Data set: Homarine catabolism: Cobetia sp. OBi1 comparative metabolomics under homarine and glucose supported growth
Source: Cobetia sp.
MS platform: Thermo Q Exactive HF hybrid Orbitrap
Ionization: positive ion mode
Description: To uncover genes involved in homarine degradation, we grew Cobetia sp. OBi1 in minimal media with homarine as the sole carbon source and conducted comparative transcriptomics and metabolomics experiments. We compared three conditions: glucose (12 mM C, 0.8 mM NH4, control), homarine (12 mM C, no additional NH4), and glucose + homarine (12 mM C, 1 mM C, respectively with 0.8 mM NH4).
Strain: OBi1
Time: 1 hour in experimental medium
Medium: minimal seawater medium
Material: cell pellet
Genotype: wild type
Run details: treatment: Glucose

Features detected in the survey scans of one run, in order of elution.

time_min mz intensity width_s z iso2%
6.61 121.076 8.9e3 9 - -
6.63 170.118 2.6e4 170 - -
6.63 315.301 1.9e4 89 - -
6.64 186.953 1.7e4 49 - -
6.64 132.965 8.7e3 21 - -
6.64 430.037 8.1e3 15 - -
6.66 142.087 1.1e4 42 - -
6.68 200.969 1.0e4 21 - -
6.68 67.042 8.2e3 5 - -
6.69 113.054 8.1e4 11 - -
6.69 172.977 1.8e4 41 - -
6.69 144.102 1.7e4 29 - -
6.69 147.081 1.5e4 79 - -
6.69 123.081 1.4e4 10 - -
6.69 315.159 9.7e3 22 - -
6.71 177.070 4.8e4 23 - -
6.71 456.193 2.0e4 12 - -
6.71 156.991 1.4e4 73 - -
6.71 187.144 1.3e4 80 - -
6.71 107.967 1.2e4 42 - -
6.71 100.040 9.6e3 40 - -
6.71 429.016 9.3e3 24 - -
6.71 229.200 8.1e3 28 - -
6.73 128.144 8.2e3 16 - -
6.74 250.080 5.1e4 20 - -
6.76 126.103 8.8e3 10 - -
6.76 142.098 7.9e3 8 - -
6.78 455.189 8.1e4 15 - -
6.78 286.151 3.8e4 16 - -
6.78 166.059 1.4e4 32 - -
6.78 115.042 1.2e4 19 - -
6.78 552.872 1.2e4 66 - -
6.78 189.020 1.1e4 48 - -
6.80 154.077 1.1e4 36 - -
6.80 244.118 9.0e3 25 - -
6.81 155.073 5.1e4 30 - -
6.81 152.054 3.9e4 27 - -
6.81 78.956 9.3e3 31 - -
6.81 279.020 8.4e3 10 - -
6.83 85.040 8.7e3 14 - -
